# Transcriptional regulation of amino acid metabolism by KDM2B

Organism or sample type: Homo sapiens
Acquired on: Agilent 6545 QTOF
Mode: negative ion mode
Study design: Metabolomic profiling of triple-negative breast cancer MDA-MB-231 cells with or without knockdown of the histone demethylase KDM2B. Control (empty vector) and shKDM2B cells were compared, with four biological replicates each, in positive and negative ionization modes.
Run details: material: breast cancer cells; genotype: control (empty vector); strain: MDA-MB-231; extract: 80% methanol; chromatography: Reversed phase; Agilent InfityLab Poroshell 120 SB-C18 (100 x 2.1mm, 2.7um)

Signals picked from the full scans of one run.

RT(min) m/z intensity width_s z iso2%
1.19 702.5340 2.9e5 4 - -
1.19 704.5321 2.3e5 3 - -
1.19 407.7138 2.3e5 3 - -
1.19 299.8804 2.2e5 3 - -
1.19 552.7694 2.1e5 3 - -
1.19 339.7713 1.9e5 3 - -
1.19 355.8419 1.7e5 4 - -
1.19 376.7380 1.4e5 3 - -
1.20 451.8668 3.3e5 3 - -
1.20 239.9245 3.0e5 5 - -
1.20 154.0611 2.7e5 4 - -
1.20 297.8833 2.4e5 4 - -
1.20 357.8389 2.4e5 3 - -
1.20 131.0449 2.1e5 3 - -
1.20 511.8715 2.0e5 3 - -
1.20 238.8627 1.4e5 3 - -
1.20 175.0237 1.4e5 3 - -
1.20 352.0277 1.4e5 3 - -
1.21 439.8814 3.5e5 3 - -
1.21 333.9530 3.4e5 3 - -
1.21 472.7426 3.2e5 3 - -
1.21 455.9094 3.2e5 4 - -
1.21 277.9915 3.2e5 5 - -
1.21 441.8775 3.1e5 3 - -
1.21 337.9950 2.9e5 4 - -
1.21 397.9507 2.9e5 3 - -
1.21 230.8578 2.9e5 5 - -
1.21 176.0085 2.6e5 3 - -
1.21 641.7773 2.6e5 2 - -
1.21 453.9123 2.6e5 3 - -
1.21 570.7190 2.5e5 3 - -
1.21 513.8677 2.5e5 3 - -
1.21 440.8944 2.2e5 3 - -
1.21 159.0055 1.8e5 3 - -
1.21 214.0481 1.7e5 4 - -
1.21 110.0001 1.5e5 5 - -
1.21 409.9862 1.5e5 3 - -
1.21 119.0337 1.5e5 7 - -
1.21 499.8374 1.4e5 3 - -
1.21 356.8248 1.2e5 5 - -
1.22 512.7602 3.5e5 5 - -
1.22 138.9135 3.4e5 5 - -
1.22 523.8636 3.3e5 3 - -
1.22 354.0725 3.2e5 3 - -
1.22 501.8815 3.0e5 3 - -
1.22 286.0603 2.6e5 3 - -
1.22 189.0341 2.5e5 3 - -
1.22 316.0128 2.5e5 3 - -
1.22 172.8985 2.5e5 5 - -
1.22 435.0402 2.4e5 3 - -
1.22 392.9501 2.3e5 4 - -
1.22 525.8599 2.1e5 3 - -
1.22 342.8749 2.1e5 5 - -
1.22 350.0314 2.1e5 4 - -
1.22 583.8186 2.1e5 3 - -
1.22 574.7611 2.0e5 4 - -
1.22 306.9686 2.0e5 3 - -
1.22 367.1055 1.9e5 3 - -
1.22 419.8784 1.9e5 3 - -
1.22 126.0018 1.9e5 3 - -
1.22 585.8638 1.8e5 3 - -
1.22 171.0055 1.7e5 6 - -
1.22 442.9384 1.7e5 2 - -
1.22 251.9889 1.6e5 3 - -
1.22 359.0448 1.4e5 3 - -
1.22 705.8238 1.4e5 2 - -
1.22 632.7200 1.4e5 4 - -
1.22 212.0228 1.3e5 7 - -
1.22 469.9892 1.3e5 3 - -
1.22 492.9983 1.2e5 3 - -
1.22 559.8408 1.2e5 3 - -
1.22 416.8285 1.1e5 4 - -
1.22 375.9682 1.1e5 3 - -
1.22 645.8185 1.0e5 3 - -
1.22 264.8377 9.6e4 4 - -
1.22 479.8991 9.1e4 3 - -
1.23 554.8243 3.6e5 3 - -
1.23 576.8052 3.3e5 2 - -
1.23 396.9924 3.2e5 4 - -
1.23 527.9045 3.1e5 3 - -
1.23 343.0910 3.0e5 5 - -
1.23 232.9022 3.0e5 4 - -
1.23 372.8639 2.9e5 4 - -
1.23 563.8823 2.9e5 3 - -
1.23 350.8168 2.7e5 3 - -
1.23 378.0127 2.5e5 3 - -
1.23 247.0568 2.5e5 5 - -
1.23 625.8830 2.3e5 3 - -
1.23 454.9507 2.0e5 3 - -
1.23 435.9722 1.9e5 3 - -
1.23 412.0312 1.7e5 3 - -
1.23 634.7646 1.5e5 3 - -
1.23 516.8024 1.4e5 3 - -
1.23 492.8239 1.3e5 3 - -
1.23 674.7813 1.3e5 3 - -
1.23 190.9041 1.1e5 5 - -
1.23 630.7230 1.1e5 4 - -
1.23 565.8784 1.0e5 3 - -
1.23 374.8608 9.5e4 3 - -
1.23 594.7466 7.9e4 3 - -
1.24 300.0492 1.9e5 8 - -
1.24 532.8430 1.9e5 3 - -
1.24 430.8226 1.7e5 3 - -
1.24 652.8009 1.1e5 3 - -
1.24 480.4518 1.1e5 8 - -
1.24 405.0915 9.7e4 3 - -
1.25 366.0575 3.6e5 7 - -
1.25 406.0754 3.0e5 4 - -
1.25 225.0613 2.6e5 13 - -
1.25 428.0583 2.5e5 5 - -
1.25 845.9953 2.4e5 4 - -
1.25 867.9751 2.3e5 5 - -
1.25 195.9915 1.9e5 5 - -
1.25 199.0184 1.4e5 4 - -
1.25 540.4310 1.3e5 3 - -
1.25 542.4514 1.2e5 3 - -
1.25 511.4510 1.2e5 6 - -
1.25 286.9338 9.6e4 4 - -
1.25 486.0176 9.5e4 4 - -
1.25 345.0888 8.5e4 4 - -
1.25 272.0004 5.8e4 8 - -
1.25 599.3880 5.8e4 6 - -
1.27 704.0515 2.9e5 5 - -
1.27 287.0525 2.8e5 8 - -
1.27 805.9758 2.6e5 8 - -
1.27 197.0216 2.6e5 7 - -
1.27 203.0666 2.5e5 3 - -
1.27 824.0102 2.0e5 4 - -
1.27 377.0856 1.8e5 6 - -
1.27 522.9547 1.7e5 8 - -
1.27 538.4106 1.2e5 5 - -
1.27 226.9490 1.2e5 7 - -
1.27 304.9447 1.1e5 4 - -
1.27 541.4293 9.8e4 4 - -
1.27 481.4509 9.7e4 3 - -
1.27 865.9294 9.4e4 8 - -
1.27 544.9364 9.2e4 10 - -
1.27 568.3885 8.8e4 7 - -
1.27 260.0886 8.8e4 3 - -
1.27 539.4099 8.6e4 8 2 -
1.27 925.9353 8.0e4 4 - -
1.27 424.0172 7.6e4 6 - -
1.27 526.7384 7.2e4 5 - -
1.27 706.9891 7.0e4 8 - -
1.27 571.4317 6.9e4 3 - -
1.27 245.9791 6.8e4 3 - -
1.27 737.0248 6.4e4 7 - -
1.27 628.3680 5.7e4 4 - -
1.27 685.0085 5.5e4 8 - -
1.27 462.9517 4.7e4 8 - -
1.28 344.0755 2.6e5 6 - -
1.28 863.9315 1.2e5 10 - -
1.28 509.4303 1.2e5 3 - -
1.28 807.9707 1.1e5 8 - -
1.28 510.4296 1.1e5 8 - -
1.28 201.0876 9.7e4 4 - -
1.28 368.0546 9.7e4 6 - -
1.28 346.0724 9.4e4 6 - -
1.28 759.1270 9.2e4 3 - -
1.28 288.9497 8.6e4 5 - -
1.28 689.0163 8.4e4 8 - -
1.28 368.9999 7.8e4 9 - -
1.28 281.9560 7.4e4 3 - -
1.28 512.4511 7.2e4 3 - -
1.28 499.9879 6.3e4 7 - -
1.29 201.8015 2.4e5 5 - -
1.29 318.0593 1.2e5 5 - -
1.29 283.0786 1.1e5 4 - -
1.29 193.8148 1.0e5 4 - -
1.29 521.9702 8.5e4 7 - -
1.29 602.8965 7.8e4 5 - -
1.29 470.6979 7.6e4 5 - -
1.29 462.6936 7.2e4 7 - -
1.29 241.0114 6.6e4 4 - -
1.29 468.7013 6.2e4 6 - -
1.29 398.7892 4.5e4 6 - -
1.29 169.8331 4.3e4 6 - -
1.29 460.6483 4.2e4 6 - -
1.30 178.0362 1.7e5 3 - -
1.30 459.9703 1.2e5 8 - -
1.30 269.0546 1.1e5 4 - -
1.30 289.0697 1.1e5 4 - -
1.30 412.7398 9.7e4 7 - -
1.30 458.9484 9.6e4 7 - -
1.30 240.0022 8.7e4 3 - -
1.30 480.9308 6.3e4 8 - -
1.30 528.6566 5.0e4 5 - -
1.30 746.9744 4.8e4 7 - -
1.30 153.8675 4.6e4 4 - -
1.31 360.9714 3.4e5 7 - -
1.31 207.0440 3.3e5 4 - -
1.31 149.0444 2.4e5 8 - -
1.31 234.9923 2.4e5 3 - -
1.31 444.6742 1.5e5 6 - -
1.31 114.0548 1.4e5 8 - -
1.31 537.3888 1.0e5 8 - -
1.31 209.0235 8.5e4 3 - -
1.31 500.6358 8.3e4 6 - -
1.31 200.0558 7.9e4 9 - -
1.31 236.9891 7.6e4 3 - -
1.31 425.0815 7.5e4 4 - -
1.31 861.8883 7.1e4 6 - -
1.31 558.5948 4.4e4 6 - -
1.31 476.8891 4.2e4 5 - -
1.31 291.0671 3.7e4 3 - -
1.31 622.0704 3.6e4 8 - -
1.32 482.9354 1.9e5 7 - -
1.32 89.0230 1.8e5 10 - -
1.32 274.1049 1.6e5 6 - -
1.32 470.9833 1.1e5 9 - -
1.32 318.8773 1.1e5 9 - -
1.32 418.9298 1.0e5 7 - -
1.32 224.9333 1.0e5 6 - -
1.32 221.0595 8.1e4 3 - -
1.32 294.9485 7.7e4 3 - -
1.32 560.5919 7.5e4 5 - -
1.32 402.6893 6.9e4 4 - -
1.32 246.9158 6.3e4 7 - -
1.32 308.9786 6.2e4 6 - -
1.32 718.0170 5.2e4 5 - -
1.32 538.8886 5.1e4 8 - -
1.32 440.6806 4.7e4 7 - -
1.32 535.3668 4.7e4 3 - -
1.32 548.3789 4.6e4 4 - -
1.32 562.5898 4.6e4 3 - -
1.32 594.3250 4.2e4 3 - -
1.32 526.6594 4.1e4 4 - -
1.32 420.9268 4.1e4 4 - -
1.32 458.6522 3.9e4 4 - -
1.34 202.0717 1.8e5 5 - -
1.34 657.0375 1.5e5 8 2 -
1.34 207.8361 1.2e5 8 - -
1.34 502.6338 1.1e5 6 - -
1.34 249.9924 8.2e4 5 - -
1.34 566.3680 8.1e4 6 - -
1.34 119.9457 7.8e4 7 - -
1.34 859.8933 6.3e4 7 - -
1.34 400.6926 6.1e4 6 - -
1.34 542.8922 5.6e4 5 - -
1.34 209.8333 5.4e4 5 - -
1.34 688.5387 5.1e4 6 - -
1.34 518.6072 4.6e4 5 - -
1.34 588.0330 4.6e4 7 - -
1.34 230.0069 4.5e4 5 - -
1.34 600.8514 4.2e4 3 - -
1.35 261.0729 2.9e5 6 1 -
1.35 801.9331 1.6e5 8 - -
1.35 460.9549 1.4e5 9 - -
1.35 205.8391 1.2e5 7 - -
1.35 508.4093 8.7e4 8 - -
1.35 644.0310 8.6e4 8 - -
1.35 506.3872 6.8e4 4 - -
1.35 677.0468 6.3e4 8 - -
1.35 580.1667 5.8e4 7 - -
1.35 376.8358 5.4e4 6 - -
1.35 536.3661 5.3e4 3 - -
1.35 714.9955 5.2e4 5 - -
1.36 256.8767 2.4e5 12 - -
1.36 424.9777 2.3e5 10 - -
1.36 278.8298 2.3e5 6 - -
1.36 803.9281 1.7e5 7 - -
1.36 140.9117 1.6e5 12 - -
1.36 628.5578 1.4e5 4 - -
1.36 314.8360 1.0e5 3 - -
1.36 418.1126 1.0e5 4 - -
1.36 656.0762 9.3e4 10 - -
1.36 540.8948 8.4e4 5 - -
1.36 230.8996 8.4e4 4 - -
1.36 644.9894 8.1e4 9 - -
1.36 175.0408 7.5e4 4 - -
1.36 507.3865 6.8e4 3 - -
1.36 407.0317 6.2e4 4 - -
1.36 715.9943 5.9e4 4 - -
1.36 607.5441 5.7e4 3 - -
1.36 372.7936 5.4e4 4 - -
1.36 686.5176 5.3e4 5 - -
1.36 759.9501 5.2e4 4 - -
1.36 137.0233 4.3e4 6 - -
1.37 587.0304 2.7e5 10 - -
1.37 228.9024 1.4e5 4 - -
1.37 176.0363 1.1e5 7 - -
1.37 696.0457 1.0e5 6 - -
1.37 201.0530 9.8e4 4 - -
1.37 357.1047 8.6e4 4 - -
1.37 316.8323 6.9e4 6 - -
1.37 539.1401 6.4e4 5 - -
1.37 298.8879 5.7e4 4 - -
1.37 374.7914 3.9e4 5 - -
1.38 247.0935 2.4e5 3 - -
1.38 162.0398 1.7e5 4 - -
1.38 578.0140 1.5e5 3 - -
1.38 88.0025 4.4e4 3 - -
1.39 380.0033 3.2e5 3 - -
1.39 647.9296 2.7e5 8 - -
1.39 326.0652 2.0e5 3 - -
1.39 549.9537 2.0e5 10 - -
1.39 290.0888 1.9e5 3 - -
1.39 538.5319 1.8e5 2 - -
1.39 498.9796 1.7e5 3 - -
1.39 616.0243 1.7e5 3 - -
1.39 573.9511 1.7e5 3 - -
1.39 227.0261 1.5e5 3 - -
1.39 381.9999 1.3e5 3 - -
1.39 609.0830 1.2e5 12 - -
1.39 669.9122 1.2e5 3 - -
1.39 158.0132 1.1e5 4 - -
1.39 380.1201 9.8e4 5 - -
1.39 627.9203 9.5e4 4 - -
1.39 503.9596 8.7e4 15 - -
1.39 358.0216 8.3e4 3 - -
1.39 487.9877 7.7e4 4 - -
1.39 601.0097 6.2e4 11 - -
1.41 243.0275 3.6e5 3 - -
1.41 955.0019 3.3e5 4 1 -
1.41 481.9778 3.2e5 11 - -
1.41 683.5019 3.0e5 3 - -
1.41 771.0560 2.7e5 3 - -
1.41 189.0204 2.7e5 4 - -
1.41 324.0869 2.6e5 2 - -
1.41 580.0483 2.4e5 3 - -
1.41 420.0232 1.6e5 3 - -
1.41 514.0257 1.4e5 3 - -
1.41 476.0235 1.4e5 3 - -
1.41 973.0095 1.3e5 3 - -
1.41 723.4856 1.3e5 3 - -
1.41 712.4933 1.1e5 3 - -
1.41 424.0073 1.1e5 3 - -
1.41 762.5369 1.0e5 3 - -
1.41 456.5767 9.3e4 3 - -
1.41 998.9635 9.1e4 4 - -
1.41 702.1202 9.0e4 3 - -
1.41 336.0510 8.7e4 3 - -
1.41 301.0340 7.4e4 3 - -
1.41 1033.1039 5.0e4 3 - -
1.41 304.1153 5.0e4 3 - -
1.42 132.0291 3.3e5 4 - -
1.42 933.0182 3.3e5 3 - -
1.42 547.9573 2.7e5 4 - -
1.42 575.9502 1.2e5 4 - -
1.42 390.0333 8.4e4 3 - -
1.42 486.1050 8.4e4 6 - -
1.42 178.9394 5.9e4 10 - -
1.42 265.0375 5.5e4 4 - -
1.43 482.9616 2.4e5 14 - -
1.43 976.9851 1.7e5 4 - -
1.43 913.0112 1.6e5 3 - -
1.43 497.1023 1.3e5 3 - -
1.43 346.1257 1.1e5 3 - -
1.43 543.9433 1.0e5 10 - -
1.43 465.9827 8.7e4 6 - -
1.43 345.1421 8.1e4 5 - -
1.43 641.9426 7.4e4 5 - -
1.43 1055.0879 6.7e4 3 - -
1.43 208.0822 4.3e4 9 - -
1.44 661.9939 3.0e5 4 - -
1.44 683.9727 2.8e5 3 - -
1.44 408.9766 2.5e5 3 - -
1.44 772.0417 2.1e5 3 - -
1.44 539.9944 1.7e5 5 - -
1.44 216.0192 1.7e5 5 - -
1.44 738.0296 1.6e5 3 - -
1.44 762.0771 1.4e5 3 - -
1.44 701.9841 1.2e5 3 - -
1.44 949.0139 1.1e5 5 - -
1.44 705.9565 1.1e5 3 - -
1.44 203.1028 1.1e5 3 - -
1.44 830.0259 1.0e5 6 - -
1.44 794.0221 8.5e4 3 - -
1.44 102.0182 8.2e4 5 - -
1.44 784.0595 7.9e4 3 - -
1.44 680.0031 7.1e4 3 - -
1.44 253.9870 6.3e4 4 - -
1.44 206.9459 5.4e4 3 - -
1.45 222.9830 3.5e5 4 - -
1.45 561.9773 2.1e5 6 - -
1.45 348.9732 1.5e5 3 - -
1.45 330.8691 1.3e5 3 - -
1.45 304.9916 1.3e5 3 - -
1.45 280.9423 1.2e5 3 - -
1.45 852.0082 1.1e5 4 - -
1.45 536.9911 1.1e5 3 - -
1.45 766.0536 1.1e5 3 - -
1.45 647.0650 9.6e4 2 - -
1.45 354.9209 9.2e4 3 - -
1.45 522.9548 8.7e4 4 - -
1.45 577.0089 8.6e4 3 - -
1.45 346.0214 8.1e4 4 - -
1.45 126.0183 7.8e4 4 - -
1.45 873.9903 7.3e4 6 - -
1.45 504.9434 6.2e4 10 - -
1.45 312.9286 5.4e4 3 - -
1.45 800.0264 5.2e4 3 - -
1.45 344.0140 4.5e4 3 - -
1.45 487.0985 4.1e4 5 - -
1.46 391.0159 3.6e5 4 - -
1.46 272.9108 2.8e5 3 - -
1.46 235.0265 2.3e5 5 - -
1.46 144.0289 1.9e5 4 - -
1.46 438.9468 1.5e5 4 - -
1.46 440.9420 1.3e5 3 - -
